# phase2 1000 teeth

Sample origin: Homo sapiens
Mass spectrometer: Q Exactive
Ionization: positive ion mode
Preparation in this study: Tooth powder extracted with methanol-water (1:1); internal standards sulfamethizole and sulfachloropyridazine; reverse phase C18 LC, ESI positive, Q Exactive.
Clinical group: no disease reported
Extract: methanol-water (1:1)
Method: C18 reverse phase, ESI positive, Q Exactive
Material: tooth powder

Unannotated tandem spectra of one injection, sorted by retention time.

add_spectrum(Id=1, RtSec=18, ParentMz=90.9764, peaks=[(77.9686,0.09),(79.0177,0.13),(90.9764,1.00)])

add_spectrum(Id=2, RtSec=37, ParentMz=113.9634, peaks=[(86.0599,1.00),(90.9475,0.36),(91.0572,0.12),(108.9580,0.10),(113.9634,0.12)])

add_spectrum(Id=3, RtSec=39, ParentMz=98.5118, peaks=[(77.9987,0.10),(81.0334,0.29),(87.0039,1.00),(90.9474,0.13),(96.0091,0.08)])

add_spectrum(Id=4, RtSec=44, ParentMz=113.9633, peaks=[(86.0599,0.41),(90.9475,1.00),(91.0571,0.35),(96.0805,0.04),(108.9580,0.29),(113.9634,0.36)])

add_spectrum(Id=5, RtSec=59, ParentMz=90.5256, peaks=[(79.0179,1.00),(88.0230,0.55)])

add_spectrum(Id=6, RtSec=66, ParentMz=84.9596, peaks=[(84.9596,1.00),(85.0283,0.11),(85.0396,0.19),(85.0473,0.09),(85.0647,0.08),(85.0761,0.15),(85.0808,0.04)])

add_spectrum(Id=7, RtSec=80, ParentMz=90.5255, peaks=[(79.0178,1.00),(88.0230,0.37)])

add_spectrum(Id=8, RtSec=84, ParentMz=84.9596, peaks=[(84.9596,1.00),(85.0285,0.09),(85.0396,0.14),(85.0472,0.06),(85.0647,0.05),(85.0761,0.15),(85.0805,0.02)])

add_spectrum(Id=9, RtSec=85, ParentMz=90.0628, peaks=[(79.0179,1.00),(87.0038,0.19),(88.0229,0.42),(90.0628,0.17)])

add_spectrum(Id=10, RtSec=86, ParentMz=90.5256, peaks=[(79.0179,1.00),(88.0041,0.08),(88.0230,0.48)])

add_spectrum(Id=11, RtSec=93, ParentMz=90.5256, peaks=[(79.0178,1.00),(88.0230,0.39)])

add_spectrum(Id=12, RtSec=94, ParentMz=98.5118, peaks=[(77.9987,0.08),(87.0039,1.00),(90.9474,0.13),(96.0091,0.07)])

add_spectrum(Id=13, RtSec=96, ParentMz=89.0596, peaks=[(77.9986,0.08),(87.0039,1.00),(89.0596,0.15)])

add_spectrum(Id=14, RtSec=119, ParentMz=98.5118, peaks=[(77.9988,0.10),(87.0039,1.00),(90.9475,0.13),(96.0091,0.09)])

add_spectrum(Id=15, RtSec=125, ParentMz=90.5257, peaks=[(79.0179,1.00),(88.0230,0.47)])

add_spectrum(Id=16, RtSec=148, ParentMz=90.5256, peaks=[(79.0178,1.00),(88.0228,0.30)])

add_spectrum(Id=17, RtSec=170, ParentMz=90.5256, peaks=[(76.0637,0.05),(79.0179,1.00),(88.0231,0.58)])

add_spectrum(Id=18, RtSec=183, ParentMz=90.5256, peaks=[(79.0178,1.00),(88.0231,0.36)])

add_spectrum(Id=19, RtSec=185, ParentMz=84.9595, peaks=[(84.9596,1.00),(85.0283,0.10),(85.0395,0.21),(85.0648,0.11),(85.0761,0.18)])

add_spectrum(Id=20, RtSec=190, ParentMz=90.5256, peaks=[(76.5152,0.13),(79.0178,1.00),(79.4527,0.05),(88.0230,0.42)])

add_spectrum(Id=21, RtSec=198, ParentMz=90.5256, peaks=[(79.0179,1.00),(88.0230,0.33)])

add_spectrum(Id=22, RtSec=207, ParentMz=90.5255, peaks=[(76.5153,0.24),(77.5205,0.05),(79.0178,1.00),(88.0230,0.52)])

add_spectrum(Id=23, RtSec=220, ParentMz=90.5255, peaks=[(79.0179,1.00),(88.0040,0.10),(88.0232,0.17)])

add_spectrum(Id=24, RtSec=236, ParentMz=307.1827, peaks=[(113.0595,1.00),(114.0628,0.93),(115.0640,0.51),(116.0670,0.32)])

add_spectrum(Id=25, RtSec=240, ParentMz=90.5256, peaks=[(79.0178,1.00),(80.9359,0.11),(88.0039,0.16),(88.0230,0.32)])

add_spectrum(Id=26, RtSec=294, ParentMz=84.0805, peaks=[(75.7661,0.04),(84.0807,1.00)])

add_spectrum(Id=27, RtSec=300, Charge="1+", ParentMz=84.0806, peaks=[(84.0443,1.00),(84.0807,0.43)])

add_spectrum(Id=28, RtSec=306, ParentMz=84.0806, peaks=[(84.0443,1.00),(84.0806,0.48)])

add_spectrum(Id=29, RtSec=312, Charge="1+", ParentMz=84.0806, peaks=[(84.0444,1.00),(84.0555,0.15),(84.0808,0.48)])

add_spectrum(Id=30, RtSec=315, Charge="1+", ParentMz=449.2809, peaks=[(91.0541,0.17),(92.0574,0.06),(356.2162,0.08),(357.2193,0.21),(449.2820,1.00)])
